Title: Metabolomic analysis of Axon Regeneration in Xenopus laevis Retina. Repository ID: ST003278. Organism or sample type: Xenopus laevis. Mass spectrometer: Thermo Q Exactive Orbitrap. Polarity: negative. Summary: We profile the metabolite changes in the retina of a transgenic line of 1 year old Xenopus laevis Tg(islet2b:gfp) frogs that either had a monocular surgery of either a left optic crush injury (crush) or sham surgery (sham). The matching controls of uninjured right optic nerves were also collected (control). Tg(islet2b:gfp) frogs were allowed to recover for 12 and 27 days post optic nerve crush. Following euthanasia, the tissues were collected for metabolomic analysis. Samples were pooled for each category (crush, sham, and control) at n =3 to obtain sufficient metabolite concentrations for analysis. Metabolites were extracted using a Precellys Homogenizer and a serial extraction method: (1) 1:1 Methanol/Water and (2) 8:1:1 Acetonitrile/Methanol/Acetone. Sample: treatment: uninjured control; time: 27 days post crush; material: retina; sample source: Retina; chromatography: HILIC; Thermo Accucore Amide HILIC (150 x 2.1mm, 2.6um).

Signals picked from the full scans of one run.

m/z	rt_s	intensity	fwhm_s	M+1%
452.9230	303	2.1e3	22	-
306.9192	303	2.1e3	19	-
188.9325	303	2.1e3	13	-
190.9278	310	1.8e4	8	-
132.8668	310	1.4e4	9	-
221.8520	310	9.4e3	6	-
128.9585	310	8.4e3	5	-
104.9526	310	5.5e3	4	-
439.6841	310	4.3e3	8	-
384.9356	310	4.3e3	7	-
126.8799	310	4.2e3	7	-
150.8857	310	4.0e3	10	-
152.8827	310	3.9e3	15	-
136.9088	310	3.2e3	5	-
174.8641	310	2.3e3	7	-
102.9556	313	1.6e4	5	-
134.8638	313	9.3e3	6	-
105.0181	313	7.8e3	6	-
204.9436	313	2.8e3	14	-
162.9116	313	2.6e3	15	-
162.8416	313	2.1e3	6	-
82.9706	314	3.0e4	7	-
92.9267	314	1.9e4	6	-
94.9238	314	1.3e4	8	-
180.8989	314	1.0e4	6	-
92.0057	314	9.5e3	8	-
128.9585	314	7.3e3	5	-
170.9434	314	7.2e3	8	-
96.9209	314	2.3e3	6	-
87.7147	315	2.2e3	14	-
82.9706	321	2.4e4	5	-
102.9556	321	2.1e4	5	-
92.9267	321	1.4e4	6	-
92.0058	321	1.2e4	4	-
94.9238	321	9.5e3	5	-
219.8549	321	6.6e3	5	-
104.9526	321	6.0e3	4	-
221.8521	321	6.0e3	13	-
93.0066	321	5.2e3	6	-
218.0931	321	4.2e3	22	-
160.9146	321	4.0e3	8	-
113.9878	321	3.7e3	9	-
171.8702	321	3.4e3	9	-
128.9585	322	6.9e3	5	-
170.9434	322	6.4e3	8	-
257.8192	323	2.7e4	8	-
180.9723	323	2.6e4	5	-
255.8220	323	2.4e4	8	-
248.9604	323	1.9e4	7	-
190.9278	323	1.7e4	7	-
170.8700	323	1.5e4	8	-
161.8415	323	1.4e4	8	-
132.8668	323	1.4e4	4	-
180.8989	323	1.3e4	8	-
172.8671	323	1.1e4	8	-
134.8638	323	9.1e3	9	-
316.9479	323	8.2e3	8	-
259.8162	323	8.0e3	8	-
189.9309	323	6.2e3	8	-
187.8603	323	5.6e3	14	-
169.8731	323	5.3e3	8	-
238.9315	323	5.1e3	8	-
174.9553	323	4.9e3	10	-
136.8620	323	3.5e3	9	-
172.9405	323	3.0e3	7	-
136.9088	323	2.7e3	12	-
164.9265	323	2.3e3	8	-
238.8582	323	2.2e3	7	-
258.8189	323	2.2e3	8	-
306.9191	323	2.1e3	7	-
208.8448	323	2.1e3	7	-
137.0081	324	4.5e3	6	-
128.9585	325	7.0e3	3	-
127.0002	325	2.8e3	10	-
158.8458	326	2.1e4	9	-
160.8427	326	1.7e4	6	-
132.8668	326	1.4e4	3	-
166.8323	326	1.2e4	8	-
152.8827	326	4.4e3	9	-
80.9736	332	3.3e4	4	-
172.0872	332	3.3e4	3	12
158.8458	332	2.0e4	3	-
102.9556	332	1.8e4	3	-
190.9278	332	1.6e4	3	-
82.9706	332	1.5e4	4	-
208.0642	332	1.4e4	5	9
170.9434	332	1.3e4	4	-
166.8323	332	1.1e4	4	-
161.8415	332	9.9e3	5	-
257.8192	332	9.7e3	3	-
172.8671	332	8.9e3	3	-
105.0181	332	8.1e3	4	-
180.8989	332	8.0e3	3	-
255.8221	332	7.9e3	6	-
128.9585	332	7.9e3	4	-
163.8386	332	7.9e3	7	-
134.8638	332	7.8e3	4	-
104.9526	332	7.6e3	9	-
92.9267	332	7.6e3	5	-
92.0057	332	5.7e3	5	-
